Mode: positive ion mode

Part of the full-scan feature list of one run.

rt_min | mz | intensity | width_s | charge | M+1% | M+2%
0.70 | 146.167 | 1.6e2 | 5 | 1 | 14 | -
0.71 | 111.012 | 2.6e2 | 4 | - | - | -
0.71 | 112.009 | 2.3e2 | 4 | 1 | 9 | -
0.71 | 114.990 | 1.3e2 | 3 | - | - | -
0.71 | 151.037 | 1.3e2 | 4 | - | - | -
0.71 | 225.989 | 1.2e2 | 3 | - | - | -
0.72 | 110.004 | 7.2e2 | 3 | - | - | -
0.72 | 223.990 | 3.1e2 | 5 | - | - | -
0.72 | 200.975 | 2.4e2 | 4 | - | - | -
0.72 | 182.964 | 1.9e2 | 4 | - | - | -
0.72 | 198.943 | 1.5e2 | 3 | - | - | -
0.73 | 128.022 | 1.7e2 | 4 | - | - | -
0.74 | 131.130 | 2.8e2 | 6 | - | - | -
0.74 | 114.103 | 2.7e2 | 3 | - | - | -
0.78 | 542.734 | 1.6e3 | 3 | 1 | 9 | 53
0.78 | 458.772 | 1.2e3 | 3 | - | - | -
0.78 | 460.771 | 5.6e2 | 3 | - | - | -
0.78 | 884.545 | 5.0e2 | 2 | - | - | -
0.78 | 626.697 | 3.0e2 | 2 | - | - | -
0.78 | 794.624 | 2.8e2 | 3 | - | - | -
0.78 | 374.812 | 2.2e2 | 2 | - | - | -
0.78 | 1312.334 | 1.3e2 | 2 | - | - | -
0.79 | 290.848 | 3.3e3 | 3 | - | - | -
0.79 | 206.882 | 1.9e3 | 3 | - | - | -
0.79 | 292.848 | 1.2e3 | 3 | - | - | -
0.79 | 632.657 | 9.2e2 | 2 | - | - | -
0.79 | 716.622 | 9.0e2 | 2 | 1 | 9 | 71
0.79 | 380.769 | 7.4e2 | 3 | - | - | -
0.79 | 208.887 | 6.9e2 | 3 | - | - | -
0.79 | 548.695 | 5.7e2 | 2 | - | - | -
0.79 | 634.655 | 5.7e2 | 3 | - | - | -
0.79 | 800.584 | 5.6e2 | 3 | - | - | -
0.79 | 806.550 | 4.1e2 | 2 | - | - | -
0.79 | 808.549 | 3.0e2 | 2 | - | - | -
0.79 | 890.518 | 2.5e2 | 2 | - | - | -
0.79 | 124.925 | 2.5e2 | 4 | - | - | -
0.79 | 804.579 | 2.3e2 | 2 | - | - | -
0.79 | 720.617 | 2.3e2 | 3 | - | - | -
0.79 | 974.476 | 2.1e2 | 3 | - | - | -
0.79 | 546.735 | 2.0e2 | 3 | - | - | -
0.79 | 636.656 | 1.6e2 | 2 | - | - | -
0.79 | 291.855 | 1.6e2 | 3 | - | - | -
0.79 | 810.545 | 1.2e2 | 2 | - | - | -
0.79 | 122.924 | 1.2e3 | 4 | - | - | -
0.79 | 722.586 | 4.4e2 | 3 | - | - | -
0.79 | 638.624 | 3.7e2 | 3 | - | - | -
0.81 | 181.963 | 9.0e2 | 2 | - | - | -
0.81 | 251.032 | 8.6e2 | 2 | - | - | -
0.81 | 112.897 | 4.7e2 | 2 | - | - | -
0.81 | 334.995 | 1.4e2 | 2 | - | - | -
0.82 | 222.990 | 1.2e3 | 2 | - | - | -
0.82 | 208.975 | 1.1e3 | 2 | - | - | -
0.82 | 175.119 | 6.1e2 | 3 | - | - | -
0.82 | 213.077 | 4.6e2 | 2 | - | - | -
0.82 | 224.990 | 2.1e2 | 2 | - | - | -
0.82 | 210.975 | 2.1e2 | 2 | - | - | -
0.83 | 185.034 | 1.0e3 | 2 | - | - | -
0.83 | 222.031 | 2.6e2 | 2 | - | - | -
0.84 | 147.077 | 3.4e2 | 3 | - | - | -
0.84 | 174.897 | 2.2e2 | 4 | - | - | -
0.84 | 240.869 | 1.7e2 | 2 | - | - | -
0.84 | 184.075 | 1.7e2 | 3 | - | - | -
0.85 | 105.114 | 1.2e2 | 4 | - | - | -
0.85 | 104.103 | 6.4e2 | 5 | - | - | -
0.86 | 148.061 | 3.6e2 | 3 | 1 | 11 | -
0.93 | 263.017 | 6.4e2 | 6 | 1 | 12 | 13
0.93 | 382.085 | 5.7e2 | 3 | - | - | -
0.93 | 383.084 | 4.5e2 | 3 | - | - | -
0.93 | 723.203 | 3.9e2 | 2 | - | - | -
0.93 | 261.039 | 2.7e2 | 2 | - | - | -
0.93 | 279.050 | 2.7e2 | 3 | - | - | -
0.93 | 325.114 | 2.7e2 | 2 | - | - | -
0.93 | 490.182 | 2.4e2 | 3 | - | - | -
0.93 | 543.136 | 1.9e2 | 3 | 1 | 29 | -
0.93 | 517.010 | 1.6e2 | 5 | - | - | -
0.93 | 441.103 | 1.6e2 | 2 | - | - | -
0.93 | 127.041 | 1.6e2 | 3 | - | - | -
0.93 | 837.144 | 1.6e2 | 2 | - | - | -
0.93 | 859.135 | 1.5e2 | 3 | - | - | -
0.93 | 448.170 | 1.3e2 | 3 | - | - | -
0.93 | 145.051 | 1.2e2 | 3 | - | - | -
0.94 | 664.124 | 3.9e2 | 3 | 1 | 29 | -
0.94 | 244.095 | 2.6e2 | 2 | - | - | -
0.94 | 124.041 | 1.3e2 | 2 | - | - | -
0.94 | 495.018 | 1.2e2 | 4 | - | - | -
0.95 | 104.107 | 2.4e2 | 7 | - | - | -
1.11 | 263.017 | 1.5e2 | 3 | - | - | -
1.19 | 309.097 | 1.3e2 | 6 | - | - | -
1.30 | 118.087 | 1.8e2 | 3 | - | - | -
1.30 | 277.032 | 1.3e2 | 11 | 1 | 18 | -
1.46 | 310.091 | 2.7e2 | 7 | - | - | -
1.47 | 308.082 | 1.8e3 | 7 | - | - | -
1.47 | 309.097 | 4.7e2 | 8 | - | - | -
1.47 | 179.050 | 2.8e2 | 8 | - | - | -
1.63 | 118.033 | 2.8e2 | 9 | - | - | -
1.64 | 334.009 | 1.5e2 | 12 | - | - | -
1.65 | 332.999 | 2.1e2 | 10 | - | - | -
1.65 | 334.005 | 1.5e2 | 7 | 1 | 26 | -
1.65 | 318.043 | 1.4e2 | 11 | - | - | -
1.71 | 211.966 | 1.3e2 | 8 | - | - | -
